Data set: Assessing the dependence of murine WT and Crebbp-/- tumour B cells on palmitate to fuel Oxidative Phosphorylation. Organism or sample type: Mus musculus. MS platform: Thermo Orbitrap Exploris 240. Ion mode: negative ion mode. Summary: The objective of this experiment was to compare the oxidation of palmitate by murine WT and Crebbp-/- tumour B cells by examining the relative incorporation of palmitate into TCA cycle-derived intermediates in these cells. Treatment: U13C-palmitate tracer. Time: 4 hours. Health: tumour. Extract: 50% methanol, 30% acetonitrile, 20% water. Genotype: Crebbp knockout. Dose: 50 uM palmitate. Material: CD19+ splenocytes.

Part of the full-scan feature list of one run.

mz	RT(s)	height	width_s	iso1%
667.533	83	8.3e5	14	-
283.260	84	2.4e6	12	21
157.123	84	1.6e6	16	-
393.278	84	1.0e6	13	-
329.270	84	9.3e5	15	23
279.124	85	9.5e5	13	-
723.595	85	8.3e5	15	50
255.226	86	2.0e6	9	15
792.539	86	1.9e6	19	-
205.160	86	9.7e5	16	16
806.592	86	8.9e5	20	61
81.046	87	2.3e6	21	-
163.062	87	1.8e6	28	-
695.564	87	1.5e6	15	-
165.041	87	1.4e6	5	-
584.357	89	4.7e6	10	29
556.326	91	7.5e6	8	30
166.054	91	4.3e6	8	-
171.103	92	8.5e5	6	13
237.124	93	2.5e6	8	15
183.082	95	9.6e7	5	10
166.054	95	7.3e6	3	-
182.076	95	3.6e6	5	-
139.093	95	1.5e6	5	-
310.130	96	9.8e5	5	17
169.098	99	2.3e6	6	9
80.965	99	1.4e6	31	-
166.054	102	8.6e6	13	-
94.981	105	1.2e6	32	-
75.009	110	1.7e7	3	-
75.009	113	3.7e7	5	-
94.981	113	1.1e6	9	-
75.009	113	3.3e7	4	-
183.082	113	1.6e7	8	-
75.009	116	4.7e7	5	3
91.022	116	9.9e5	23	-
75.009	117	4.5e7	4	3
163.062	117	1.5e6	8	-
135.093	117	1.3e6	8	-
81.046	118	1.6e6	9	-
75.009	119	4.8e7	4	0
76.012	120	1.3e6	3	-
75.009	122	5.2e7	5	0
186.104	124	8.6e5	21	-
75.009	125	5.3e7	5	-
94.981	126	1.1e6	10	-
75.009	128	5.3e7	8	3
81.046	128	2.4e6	10	-
135.093	128	2.2e6	11	-
76.012	128	1.5e6	9	-
202.079	129	1.0e6	13	-
186.104	130	1.0e6	6	-
135.093	132	2.5e6	4	-
81.046	133	2.7e6	5	-
157.123	133	1.1e6	8	-
75.009	135	4.5e7	3	-
98.949	135	1.1e6	6	-
75.009	136	4.1e7	3	2
81.046	136	3.8e6	4	-
135.093	136	3.3e6	5	-
157.123	136	1.5e6	4	-
186.104	136	1.3e6	6	-
94.981	136	1.1e6	8	-
75.009	139	3.6e7	8	3
135.093	141	4.4e6	5	-
157.123	141	2.2e6	5	-
186.104	141	1.6e6	5	-
76.012	141	9.1e5	8	-
163.062	144	1.6e6	29	-
135.093	145	4.8e6	5	9
149.108	145	1.7e6	15	11
176.010	145	1.4e6	10	8
166.054	146	6.3e6	9	-
157.123	146	2.4e6	6	12
186.104	146	1.8e6	5	-
81.046	147	6.4e6	15	-
94.981	147	1.4e6	17	-
200.119	147	1.3e6	16	-
135.093	149	4.6e6	13	-
135.093	150	3.8e6	6	-
200.119	152	1.5e6	6	-
166.054	153	9.4e6	15	6
81.046	153	4.9e6	6	-
763.561	153	8.3e5	10	42
186.104	155	2.7e6	10	11
200.119	155	1.7e6	4	13
238.108	155	9.2e5	20	19
129.019	155	7.9e5	18	5
556.326	156	9.5e6	4	29
584.357	156	8.0e6	4	32
237.124	156	5.6e6	6	11
171.066	156	1.8e6	4	-
115.076	156	1.4e6	3	-
94.981	156	1.3e6	7	-
110.025	156	1.1e6	4	-
480.310	156	1.1e6	4	25
183.082	157	4.8e8	3	-
182.076	157	1.9e7	3	-
202.079	157	4.9e6	4	12
185.087	157	3.3e6	3	-
